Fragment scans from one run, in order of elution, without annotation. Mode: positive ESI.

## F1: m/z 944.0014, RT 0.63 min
* 231.2428=4
* 510.7053=18
* 520.7482=22
* 569.7183=30
* 605.7571=34
* 655.6096=18
* 708.5664=22
* 722.5576=19
* 796.6926=21
* 806.6160=35
* 833.6946=12
* 841.6901=28
* 872.0243=28
* 940.0067=29
* 944.0032=100

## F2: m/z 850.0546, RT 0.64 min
* 175.9832=10
* 216.9465=12
* 256.9622=14
* 320.9406=17
* 441.9750=15
* 445.8118=11
* 450.9533=14
* 461.7866=11
* 543.9598=17
* 563.9517=12
* 595.4072=11
* 608.6851=11
* 613.7975=17
* 615.2673=17
* 675.9750=39
* 676.9859=14
* 693.9778=12
* 707.2002=15
* 765.2745=11
* 807.9873=100
* 809.0427=22
* 812.5677=12

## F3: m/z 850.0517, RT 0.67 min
* 109.9742=22
* 167.0795=20
* 175.9805=24
* 236.9644=28
* 320.9190=22
* 359.9725=27
* 451.9553=17
* 488.7234=26
* 489.6787=16
* 501.0227=22
* 543.9456=19
* 544.9672=17
* 583.9817=19
* 584.9531=23
* 601.9909=17
* 652.0875=19
* 655.9762=19
* 708.5289=19
* 807.9991=100
* 809.0054=37
* 810.0115=21
* 812.7545=19

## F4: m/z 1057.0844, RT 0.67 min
* 136.0754=100
* 159.0064=33
* 226.9500=34
* 330.8820=29
* 402.4759=32
* 508.8267=33
* 544.2287=35
* 601.1122=19
* 606.7565=20
* 612.1071=22
* 656.9961=19
* 758.6321=19
* 791.0228=20
* 807.7860=25
* 872.2236=36
* 943.6097=38
* 943.9507=79
* 944.0145=65
* 945.0164=38
* 987.5037=21
* 996.9200=25
* 1042.0231=30

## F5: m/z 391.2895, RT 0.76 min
* 149.0255=100
* 149.0508=30
* 200.0433=27
* 200.1756=19
* 231.0822=29
* 236.9859=39
* 269.2285=16
* 277.2192=18
* 283.1390=15
* 283.9131=25
* 295.1800=22
* 309.1736=9
* 311.1715=18
* 317.0197=7
* 318.2363=35
* 327.1564=39
* 383.1138=33

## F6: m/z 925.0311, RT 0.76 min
* 319.9435=2
* 321.9284=4
* 433.9377=2
* 545.9550=2
* 565.9628=6
* 677.9711=7
* 678.0612=2
* 678.9571=3
* 789.9868=12
* 790.9954=3
* 922.0085=100
* 923.0099=33

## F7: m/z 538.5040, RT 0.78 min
* 137.9778=65
* 150.9642=64
* 221.9555=76
* 230.0637=78
* 231.0519=60
* 248.8751=60
* 250.9044=71
* 254.8510=65
* 260.9654=55
* 284.1780=47
* 336.8860=100
* 343.0363=62
* 370.2052=55
* 382.8722=47
* 395.9858=62
* 406.8116=58
* 420.8236=82
* 421.8204=44
* 427.8506=69
* 442.4810=73
* 454.9515=44
* 464.8922=80

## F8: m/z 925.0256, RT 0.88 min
* 229.9292=3
* 321.9285=6
* 340.9334=3
* 341.9327=3
* 433.9420=2
* 453.9469=4
* 454.9396=3
* 545.9506=4
* 563.9846=3
* 565.9636=4
* 677.9789=6
* 678.9868=2
* 789.9943=13
* 790.9922=6
* 808.0241=2
* 921.8962=2
* 922.0116=100
* 923.0077=39

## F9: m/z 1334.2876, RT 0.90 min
* 140.1465=20
* 170.9998=12
* 286.8854=14
* 301.1373=17
* 344.0029=13
* 350.8435=19
* 390.0597=18
* 413.2637=100
* 414.2701=40
* 415.2751=15
* 416.2756=19
* 417.2223=14
* 712.6671=15
* 737.8631=30
* 741.0508=13
* 792.7759=16
* 841.6203=12
* 1039.4227=16
* 1083.8214=21
* 1106.6967=13
* 1151.9746=17
* 1228.6852=14

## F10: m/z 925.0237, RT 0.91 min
* 214.8467=2
* 250.9099=3
* 256.9641=3
* 321.9298=5
* 341.9396=3
* 342.9254=3
* 431.9476=3
* 433.9471=3
* 454.9390=3
* 545.9484=3
* 565.9688=8
* 566.9667=5
* 657.9648=4
* 677.9781=11
* 678.9853=4
* 789.9866=15
* 790.9872=5
* 792.0063=3
* 921.8298=2
* 922.0087=100
* 922.1233=3
* 923.0100=41

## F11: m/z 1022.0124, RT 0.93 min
* 102.9923=28
* 136.9720=19
* 288.2082=9
* 456.2939=23
* 499.8292=9
* 511.0151=23
* 528.4788=22
* 561.6422=9
* 566.1935=25
* 613.6489=5
* 671.6461=20
* 813.5656=17
* 907.9670=11
* 929.6910=10
* 941.7332=6
* 943.9886=100
* 944.1350=8
* 944.9669=15
* 945.0187=19
* 945.9583=22
* 946.0562=16
* 1010.6910=18

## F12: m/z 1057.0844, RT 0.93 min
* 134.9646=16
* 302.9306=19
* 367.1441=8
* 550.6266=14
* 586.4127=19
* 673.9124=11
* 692.7559=13
* 718.6885=20
* 816.4775=3
* 816.8956=12
* 845.5505=9
* 875.5709=10
* 921.9940=17
* 923.3664=13
* 943.9750=100
* 944.1032=15
* 944.9875=18
* 945.1871=10
* 946.0410=20
* 995.9833=10

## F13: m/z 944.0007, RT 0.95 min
* 226.9439=14
* 402.8432=19
* 418.9394=16
* 446.8373=18
* 480.4908=21
* 498.9798=18
* 507.4985=13
* 632.8273=11
* 640.0475=12
* 645.6689=10
* 657.9347=14
* 682.3137=11
* 698.7355=14
* 702.6710=16
* 756.8568=12
* 777.3234=23
* 780.7286=10
* 783.3167=24
* 798.7605=11
* 902.0158=12
* 924.7218=11
* 943.9955=100

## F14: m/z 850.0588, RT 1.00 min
* 221.8992=29
* 279.9531=19
* 299.9555=23
* 320.7265=27
* 320.9475=31
* 322.8543=22
* 352.4296=28
* 379.8484=22
* 448.8465=18
* 451.9499=23
* 543.9711=19
* 589.9510=26
* 604.6550=18
* 645.8865=18
* 666.8118=19
* 675.9876=18
* 805.9259=21
* 807.8368=18
* 807.9955=100
* 808.1536=18
* 808.5327=21
* 809.0023=48

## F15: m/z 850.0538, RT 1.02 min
* 101.0044=24
* 148.9682=22
* 194.8139=21
* 208.9684=22
* 281.9213=22
* 302.0930=25
* 350.9814=32
* 381.9265=24
* 405.0633=24
* 411.9363=25
* 431.8781=24
* 537.1572=26
* 537.4156=21
* 547.4184=24
* 573.6963=23
* 586.0034=27
* 607.9483=21
* 619.6887=21
* 675.9712=26
* 676.9763=24
* 808.0001=100
* 809.0005=38

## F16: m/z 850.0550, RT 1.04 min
* 167.9321=21
* 175.9909=21
* 182.9738=19
* 248.9190=21
* 299.9382=29
* 319.0142=21
* 323.4016=21
* 348.9818=20
* 356.0818=16
* 360.9317=20
* 432.2378=16
* 498.9931=19
* 516.9485=25
* 521.0065=21
* 637.0047=16
* 655.9344=17
* 675.9810=17
* 676.9797=18
* 692.2270=24
* 807.9986=100
* 809.0098=31
* 810.0215=18

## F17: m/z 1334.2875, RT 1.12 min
* 132.9904=31
* 301.1425=27
* 302.1553=24
* 332.9779=27
* 382.9307=31
* 397.9171=41
* 413.2639=100
* 414.2639=40
* 415.2813=26
* 415.8737=23
* 416.2756=27
* 485.3677=65
* 680.7189=44
* 734.7847=25
* 762.2104=24
* 831.2307=47
* 897.5744=29
* 921.9583=24
* 1023.3030=31
* 1085.3289=31
* 1139.8677=21
* 1265.6477=21

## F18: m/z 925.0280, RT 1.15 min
* 321.9326=3
* 453.9461=2
* 565.9584=4
* 566.9464=2
* 657.9678=3
* 677.9800=12
* 678.9698=4
* 789.9904=9
* 790.9900=3
* 921.9062=3
* 922.0099=100
* 922.1259=2
* 923.0153=32

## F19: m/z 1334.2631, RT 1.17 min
* 171.0023=38
* 189.0239=30
* 252.2302=27
* 271.0733=27
* 301.1389=28
* 302.1517=30
* 408.1011=21
* 413.2604=100
* 414.2828=54
* 415.2669=26
* 723.6752=20
* 827.2413=27
* 827.4302=28
* 874.6583=20
* 881.0918=30
* 943.9821=33
* 995.7446=39
* 1002.5704=35
* 1057.1102=31
* 1167.8077=19
* 1178.6127=20
* 1193.1882=29

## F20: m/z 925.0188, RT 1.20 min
* 247.9320=2
* 250.9142=3
* 433.9469=4
* 453.9575=4
* 454.9384=2
* 543.9527=3
* 545.9637=3
* 546.9712=2
* 565.9681=4
* 566.9697=3
* 655.9720=3
* 677.9716=10
* 679.9622=2
* 789.9872=16
* 791.0001=3
* 921.8693=2
* 922.0074=100
* 923.0133=35

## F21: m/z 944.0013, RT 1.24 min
* 173.2164=13
* 229.0354=11
* 231.0549=18
* 255.9611=15
* 279.1610=16
* 335.9259=13
* 442.4977=19
* 498.4731=14
* 507.9962=18
* 577.7361=11
* 583.1881=12
* 586.7791=15
* 605.7173=13
* 629.6570=16
* 638.7087=13
* 656.8478=12
* 742.9860=13
* 760.0906=13
* 770.6016=11
* 829.3607=13
* 847.2646=13
* 943.9934=100

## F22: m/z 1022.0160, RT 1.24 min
* 319.2098=44
* 524.9709=36
* 810.1122=29
* 881.3814=45
* 927.6230=12
* 942.9790=41
* 943.9852=100
* 944.9882=40
* 1006.0081=25

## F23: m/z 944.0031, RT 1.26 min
* 150.9740=70
* 220.2626=54
* 368.9654=55
* 480.9839=75
* 520.9974=71
* 538.8143=62
* 580.7106=61
* 585.4155=52
* 658.8029=64
* 677.9432=61
* 678.9333=70
* 718.4058=59
* 735.9123=71
* 759.2183=62
* 765.8133=54
* 786.9581=55
* 812.9243=57
* 823.9759=52
* 835.9882=54
* 864.9263=55
* 895.9944=59
* 940.9455=100

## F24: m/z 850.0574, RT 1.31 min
* 232.8828=15
* 248.9254=22
* 297.9355=13
* 299.9279=14
* 317.9630=14
* 326.9224=14
* 348.8853=21
* 388.9833=16
* 406.7033=21
* 458.2688=14
* 515.9446=19
* 523.7588=16
* 530.8105=13
* 544.9863=14
* 563.9728=13
* 627.9653=17
* 675.9822=19
* 689.9774=17
* 710.4054=17
* 807.9970=100
* 808.2838=14
* 809.0089=24

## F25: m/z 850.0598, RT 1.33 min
* 127.9663=28
* 254.9687=18
* 303.7349=25
* 319.9357=20
* 440.8624=18
* 444.9882=24
* 482.1852=18
* 563.9448=33
* 563.9843=24
* 604.9781=19
* 629.8320=27
* 635.9965=19
* 638.3957=18
* 655.9709=25
* 675.9805=32
* 689.2144=23
* 693.9897=24
* 696.9375=22
* 807.9871=100
* 808.9685=23
* 809.0250=23
* 810.0231=27

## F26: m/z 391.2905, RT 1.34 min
* 44.9539=18
* 48.9655=10
* 49.9888=9
* 119.0908=22
* 149.0226=100
* 150.0218=27
* 197.0677=18
* 225.1605=22
* 257.0832=14
* 283.0954=14
* 319.2028=12

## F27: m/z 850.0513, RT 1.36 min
* 173.9979=15
* 245.9420=13
* 251.8795=15
* 254.9591=13
* 299.9279=12
* 319.9464=14
* 337.0980=14
* 359.9456=13
* 388.9951=19
* 413.1951=13
* 480.0112=13
* 501.0048=15
* 519.7808=13
* 583.9894=16
* 635.9806=16
* 655.9608=20
* 671.6722=14
* 675.9700=34
* 807.8820=16
* 807.9988=100
* 809.0043=29
* 810.0154=16

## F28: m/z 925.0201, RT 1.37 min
* 256.9612=2
* 413.9368=3
* 431.9530=3
* 451.9518=3
* 545.9564=3
* 565.9657=6
* 656.9739=2
* 677.9783=6
* 678.9756=3
* 725.8938=2
* 789.9918=13
* 790.9895=3
* 922.0103=100
* 923.0111=29

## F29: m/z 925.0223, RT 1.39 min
* 229.9208=3
* 232.9192=2
* 236.9600=4
* 238.9530=3
* 247.9294=3
* 250.9144=4
* 299.9243=3
* 321.9298=5
* 322.9472=2
* 433.9424=4
* 453.9473=3
* 453.9608=6
* 545.9548=4
* 565.9584=7
* 566.9597=2
* 675.9831=3
* 677.9745=13
* 678.9641=5
* 789.9949=17
* 790.9894=5
* 922.0114=100
* 923.0109=42

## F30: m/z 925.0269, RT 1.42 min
* 175.9946=2
* 238.9597=3
* 299.9330=2
* 321.9301=5
* 341.9286=2
* 411.9399=2
* 451.9501=2
* 454.9325=2
* 545.9630=4
* 565.9760=5
* 677.9773=8
* 678.9742=3
* 789.9862=14
* 790.9908=4
* 922.0071=100
* 923.0106=29

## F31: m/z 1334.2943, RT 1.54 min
* 180.9175=24
* 201.9366=51
* 301.1396=33
* 303.1456=35
* 307.3460=24
* 399.8250=25
* 411.2233=36
* 413.2673=100
* 414.2681=66
* 415.2799=36
* 416.1984=24
* 416.2715=25
* 419.1147=24
* 427.4351=20
* 537.9556=21
* 692.6935=17
* 769.1330=15
* 866.8068=24
* 949.6291=20
* 982.6501=17
* 1013.1354=26
* 1132.7964=18

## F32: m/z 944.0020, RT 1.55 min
* 229.9280=14
* 441.0757=18
* 452.7935=7
* 466.8770=21
* 480.9886=27
* 496.8927=18
* 532.8118=23
* 560.8174=16
* 629.7922=13
* 633.1782=6
* 638.9556=15
* 666.6629=10
* 713.0710=23
* 732.9948=18
* 769.9391=9
* 782.6599=33
* 791.6948=11
* 856.1519=17
* 901.9933=22
* 921.9947=19
* 941.1537=31
* 943.9919=100

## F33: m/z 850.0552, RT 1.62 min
* 173.9981=20
* 245.9358=29
* 339.9435=20
* 375.9333=22
* 411.9422=25
* 424.4122=23
* 451.9619=22
* 457.8384=26
* 471.9687=20
* 502.9850=20
* 523.9869=29
* 563.9705=23
* 635.9609=23
* 657.9813=20
* 675.9789=41
* 695.9716=21
* 765.9353=22
* 788.9702=24
* 808.0061=100
* 808.0847=49
* 809.0088=26
* 809.9874=26

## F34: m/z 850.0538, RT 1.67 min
* 172.9704=16
* 173.9927=18
* 175.9925=29
* 208.9310=17
* 267.0157=16
* 302.9238=15
* 312.9224=14
* 380.2093=16
* 403.9586=15
* 405.8810=15
* 411.9407=18
* 482.3076=16
* 584.9777=15
* 596.8258=16
* 656.0272=18
* 664.1113=15
* 675.9882=20
* 704.0119=16
* 807.8709=18
* 807.9991=100
* 809.0158=38
* 810.0128=15

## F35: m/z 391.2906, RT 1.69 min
* 80.9863=4
* 122.0257=22
* 149.0224=100
* 150.0292=16
* 201.0382=18
* 225.0560=18
* 235.1267=15
* 236.8358=24
* 236.8756=11
* 274.8483=10
* 299.0153=16
* 361.2269=20

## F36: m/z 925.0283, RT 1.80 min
* 238.9551=2
* 245.9367=2
* 249.9250=2
* 321.9370=3
* 341.9344=2
* 342.9274=2
* 433.9416=4
* 453.9527=2
* 454.9376=2
* 565.9625=10
* 675.9869=2
* 677.9774=6
* 678.9805=3
* 789.9887=15
* 922.0129=100
* 923.0117=40

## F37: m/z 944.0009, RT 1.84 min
* 47.9830=15
* 188.0320=27
* 299.9176=20
* 376.8791=28
* 381.9109=28
* 424.4693=38
* 446.2906=19
* 480.9709=33
* 486.8420=8
* 583.7411=22
* 655.0996=18
* 657.9503=20
* 692.7457=33
* 713.8044=19
* 716.6947=18
* 730.6579=16
* 735.6534=34
* 744.9133=16
* 809.7272=20
* 823.6620=27
* 861.6578=35
* 943.9950=100

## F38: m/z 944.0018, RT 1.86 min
* 368.8891=33
* 374.8995=39
* 404.4826=25
* 416.8644=24
* 433.9817=28
* 442.4810=33
* 442.9878=34
* 451.4941=27
* 480.4952=26
* 486.9956=23
* 498.4954=30
* 507.5030=30
* 673.7214=30
* 701.3685=27
* 800.0041=33
* 814.6050=28
* 845.1342=28
* 901.9321=26
* 902.0038=26
* 920.8464=26
* 926.0295=21
* 943.9919=100

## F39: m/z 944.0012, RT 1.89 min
* 247.0449=19
* 339.9652=20
* 390.8382=16
* 396.8260=13
* 412.6814=24
* 433.9444=19
* 452.4800=14
* 460.9782=20
* 467.8493=19
* 469.7367=13
* 512.7805=13
* 513.8446=16
* 529.6830=14
* 565.9617=16
* 736.6362=12
* 756.6981=17
* 789.9818=14
* 820.7001=12
* 846.1644=16
* 902.0172=15
* 902.9905=16
* 944.0039=100

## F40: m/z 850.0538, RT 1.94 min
* 173.9952=15
* 288.0291=9
* 321.9179=11
* 356.1381=16
* 413.2596=12
* 451.9542=14
* 468.7799=13
* 473.9517=10
* 527.1665=15
* 530.9615=11
* 543.9869=22
* 563.9602=28
* 583.4475=15
* 635.9702=12
* 655.9682=13
* 657.3936=12
* 658.7006=11
* 695.9802=12
* 734.6440=15
* 808.0010=100
* 808.9398=13
* 809.0085=27

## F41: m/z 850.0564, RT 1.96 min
* 176.1494=18
* 230.9158=16
* 234.9649=18
* 288.0090=16
* 346.9882=16
* 353.1360=18
* 434.9026=13
* 450.9318=15
* 501.9808=22
* 543.9641=16
* 561.1094=17
* 563.9653=15
* 615.8154=18
* 619.5301=16
* 674.7446=14
* 675.9720=29
* 695.9678=20
* 696.9689=19
* 808.0065=100
* 809.0048=16
* 809.0145=35
* 810.0160=17

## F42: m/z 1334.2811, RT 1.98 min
* 79.0794=29
* 214.1267=15
* 240.2108=23
* 271.9195=19
* 302.1103=23
* 355.0349=14
* 378.8716=31
* 413.2684=100
* 414.2758=16
* 415.0298=17
* 416.2227=11
* 442.3011=24
* 486.8069=32
* 602.6942=13
* 707.6920=20
* 750.6605=23
* 774.7399=9
* 777.6732=21
* 809.8406=16
* 931.1181=16
* 955.0953=18
* 1244.3687=11

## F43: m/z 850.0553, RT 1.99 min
* 88.0287=27
* 154.9964=26
* 290.8363=23
* 335.0074=25
* 358.2108=27
* 369.0000=21
* 411.9540=24
* 431.9608=27
* 462.3853=28
* 462.9889=30
* 471.0274=26
* 509.2218=24
* 523.9456=26
* 543.9640=36
* 583.9912=30
* 675.9705=40
* 695.9816=22
* 805.7734=36
* 806.5427=24
* 808.0021=100
* 809.0065=52
* 809.0213=42

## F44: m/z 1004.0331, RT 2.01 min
* 154.1056=53
* 388.1320=21
* 497.0745=28
* 545.8967=24
* 545.9339=22
* 653.6129=32
* 748.9547=28
* 776.9019=36
* 799.8634=33
* 801.7108=23
* 903.8639=35
* 930.8204=15
* 939.4079=17
* 943.9474=26
* 943.9966=100
* 944.9981=73
* 945.0712=35
* 946.0198=43
* 946.9933=32
* 948.6232=17
* 950.0153=26
* 997.2591=20

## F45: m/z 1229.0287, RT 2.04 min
* 161.0229=96
* 164.9102=67
* 288.0022=100
* 294.8756=65
* 304.8562=83
* 319.9143=73
* 558.5477=67
* 571.8861=69
* 721.9578=71
* 740.9476=92
* 741.7280=75
* 751.7132=58
* 803.6843=79
* 842.8734=67
* 850.2101=69
* 944.9304=62
* 961.2928=79
* 965.1163=69
* 978.4866=73
* 979.7695=73
* 984.9908=90
* 1029.7877=79

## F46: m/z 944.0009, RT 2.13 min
* 214.8585=16
* 263.0144=7
* 328.1436=16
* 371.0905=26
* 424.9822=19
* 451.4944=16
* 490.7716=17
* 511.8932=17
* 519.3546=6
* 521.6567=19
* 583.7798=14
* 630.6217=15
* 708.8311=11
* 719.6605=21
* 769.0724=10
* 769.9859=15
* 780.8737=4
* 857.3462=14
* 903.0388=14
* 932.1755=10
* 943.9982=100

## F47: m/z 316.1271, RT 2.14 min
* 92.8875=45
* 119.0887=100
* 156.0165=48
* 180.1234=42
* 192.8909=38
* 244.8632=46

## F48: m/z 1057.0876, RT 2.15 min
* 132.1104=19
* 132.9054=15
* 135.0062=14
* 136.0744=40
* 137.0839=22
* 140.0663=17
* 161.9714=15
* 408.8896=13
* 409.4694=15
* 429.1030=16
* 649.1936=18
* 718.8328=16
* 769.3922=21
* 795.6417=17
* 802.5506=13
* 923.6025=14
* 943.9979=100
* 947.0056=19
* 977.9451=18
* 1011.1469=14
* 1027.6366=26
* 1054.9633=19

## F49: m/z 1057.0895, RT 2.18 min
* 136.0735=96
* 209.1380=15
* 502.9354=21
* 524.8751=12
* 640.6214=16
* 644.7082=15
* 680.9625=24
* 703.8741=24
* 758.7412=21
* 834.5616=26
* 861.6048=15
* 875.5884=16
* 916.7016=18
* 925.2118=14
* 928.8780=10
* 943.8475=14
* 943.9968=100
* 944.9692=14
* 945.0255=16
* 945.9910=14
* 946.5214=11
* 951.4385=13

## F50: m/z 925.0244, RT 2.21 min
* 250.9121=3
* 319.9333=2
* 321.9272=7
* 339.9480=3
* 341.9326=3
* 413.9414=2
* 431.9459=3
* 433.9414=3
* 451.9530=4
* 453.9487=3
* 454.9402=3
* 545.9549=4
* 565.9560=5
* 566.9630=2
* 675.9667=2
* 677.9759=6
* 678.9860=11
* 789.9891=10
* 790.9836=7
* 922.0084=100
* 922.1173=5
* 923.0147=29

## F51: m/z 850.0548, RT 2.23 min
* 136.0814=25
* 164.9690=28
* 319.9428=19
* 347.8452=22
* 392.8515=20
* 513.9620=22
* 523.2078=23
* 544.9578=16
* 581.9249=22
* 581.9633=21
* 583.9796=18
* 635.9463=15
* 648.1393=17
* 675.9854=38
* 693.9668=16
* 770.6846=17
* 800.7306=16
* 808.0092=100
* 808.1367=20
* 808.9882=36
* 809.0226=22
* 810.0102=23

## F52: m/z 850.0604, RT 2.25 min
* 149.9488=22
* 256.9621=17
* 385.4509=17
* 385.9277=16
* 431.9444=19
* 440.9879=24
* 446.5095=14
* 451.9511=20
* 462.9804=24
* 500.9827=15
* 523.9548=18
* 543.9335=22
* 560.7797=20
* 563.9594=18
* 627.9456=19
* 656.0018=22
* 656.9706=23
* 676.0328=26
* 709.8328=17
* 731.6429=16
* 808.0040=100
* 808.9792=41

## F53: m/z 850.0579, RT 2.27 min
* 154.9965=19
* 187.0019=26
* 245.9389=21
* 256.9590=21
* 266.9248=33
* 297.9495=23
* 302.9240=25
* 305.1415=19
* 313.1479=22
* 319.9216=21
* 319.9474=26
* 335.9409=20
* 348.6811=20
* 432.9503=20
* 451.9628=22
* 563.9772=29
* 581.9542=23
* 675.9697=44
* 676.0145=20
* 693.9831=21
* 720.7077=20
* 807.9929=100

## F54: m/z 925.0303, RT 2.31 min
* 229.9204=3
* 247.9387=2
* 250.9168=3
* 320.9209=3
* 321.9281=3
* 339.9273=2
* 341.9376=3
* 432.9398=3
* 433.9372=2
* 543.9573=3
* 545.9457=3
* 565.9597=5
* 566.9630=4
* 655.9816=4
* 677.9730=10
* 678.9744=3
* 789.9905=11
* 790.9978=4
* 922.0097=100
* 923.0156=25

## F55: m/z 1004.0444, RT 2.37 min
* 165.0841=5
* 217.0901=34
* 241.9011=33
* 321.1651=21
* 547.7213=49
* 578.8276=29
* 583.1019=24
* 657.9607=28
* 678.0266=32
* 708.2324=35
* 742.5742=33
* 762.0457=15
* 789.9597=23
* 888.8782=21
* 899.9850=39
* 921.9886=35
* 923.1070=36
* 943.9844=100
* 945.0053=44
* 956.6523=23

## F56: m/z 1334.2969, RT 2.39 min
* 107.9652=15
* 133.9791=10
* 230.0426=14
* 247.0793=14
* 264.9674=17
* 301.1397=12
* 312.9505=7
* 413.2650=100
* 414.2733=13
* 415.2671=11
* 657.3326=12
* 779.2057=7
* 830.8174=11
* 923.0462=10
* 923.8748=7
* 929.8249=10
* 943.9966=8
* 946.0015=15
* 987.6474=10
* 1075.0067=18
* 1120.6573=11
* 1176.6871=7

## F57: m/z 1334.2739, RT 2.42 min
* 171.0023=21
* 172.0110=29
* 222.9648=19
* 263.8541=32
* 277.8855=19
* 301.1493=38
* 331.2114=13
* 339.1510=13
* 346.8398=11
* 413.2704=100
* 414.2713=57
* 416.8359=13
* 434.3880=15
* 744.1799=15
* 890.6052=26
* 922.0304=18
* 944.0434=21
* 944.9935=23
* 982.0757=16
* 1156.1727=14
* 1182.5107=15
* 1306.8169=15

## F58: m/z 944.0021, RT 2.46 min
* 179.9898=72
* 218.8826=51
* 386.4596=93
* 425.0067=51
* 441.9120=42
* 442.4812=100
* 451.4900=81
* 466.8985=53
* 480.4779=63
* 480.9798=79
* 485.8019=53
* 498.4955=74
* 576.8660=51
* 589.6852=67
* 675.0344=46
* 685.7234=58
* 700.6889=60
* 720.7713=70
* 730.7710=51
* 796.6528=40
* 834.3322=44
* 881.9136=54

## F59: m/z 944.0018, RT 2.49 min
* 179.8163=17
* 378.8678=14
* 390.8266=17
* 393.8068=17
* 417.9381=22
* 426.0742=18
* 439.9646=19
* 480.4868=22
* 489.9254=21
* 504.9553=21
* 508.8358=19
* 545.9946=14
* 569.8511=14
* 575.6908=20
* 606.7517=18
* 624.6334=23
* 711.3184=15
* 738.4742=13
* 813.9579=17
* 903.0148=13
* 929.0122=16
* 943.9882=100

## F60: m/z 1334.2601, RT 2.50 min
* 301.1253=32
* 334.2612=24
* 369.1454=23
* 413.1669=27
* 413.2616=100
* 413.7740=6
* 414.2630=50
* 415.2797=29
* 427.7891=11
* 562.9971=33
* 563.1530=18
* 667.7682=28
* 694.8062=19
* 738.3282=26
* 782.7435=12
* 810.3025=4
* 944.0196=31
* 994.6781=17
* 1199.9247=21
* 1226.5376=12
* 1248.4445=19

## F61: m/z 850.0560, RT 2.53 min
* 111.9787=19
* 234.9743=18
* 236.9486=16
* 245.9389=18
* 299.9316=20
* 319.9395=16
* 320.9192=16
* 337.9465=14
* 391.9371=16
* 462.0090=15
* 522.9988=19
* 523.9368=17
* 564.9872=17
* 635.9861=19
* 675.9664=23
* 677.9906=15
* 695.9821=15
* 700.4153=19
* 807.9991=100
* 809.0083=20
* 809.9771=16
* 810.9686=17

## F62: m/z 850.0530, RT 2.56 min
* 162.9634=16
* 173.9902=39
* 191.1672=19
* 221.9557=19
* 296.9849=24
* 308.2401=16
* 383.9442=22
* 428.8932=23
* 473.9306=18
* 478.9438=18
* 552.0198=19
* 618.8719=19
* 637.6736=18
* 648.9254=20
* 655.9851=19
* 656.6852=17
* 656.9609=16
* 675.9596=18
* 799.6164=19
* 807.8657=28
* 807.9959=100
* 808.9962=37

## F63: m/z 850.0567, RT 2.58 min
* 237.9706=19
* 319.9395=17
* 328.9627=13
* 457.1451=13
* 472.9736=13
* 540.4008=19
* 543.9575=13
* 565.9575=13
* 566.9475=13
* 625.2656=17
* 634.6368=14
* 636.9754=14
* 662.7123=14
* 670.1314=15
* 673.4690=13
* 675.9934=38
* 694.9640=13
* 699.1888=17
* 788.9257=17
* 808.0018=100
* 809.0109=19
* 809.1221=14

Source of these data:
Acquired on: maXis
Preparation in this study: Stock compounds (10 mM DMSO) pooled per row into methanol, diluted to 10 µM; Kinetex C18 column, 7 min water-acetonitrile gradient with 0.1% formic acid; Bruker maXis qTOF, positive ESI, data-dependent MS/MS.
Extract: methanol
Dose: 10 µM
Run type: standard
Project: NIH Pharmacologically Active Library
Accession: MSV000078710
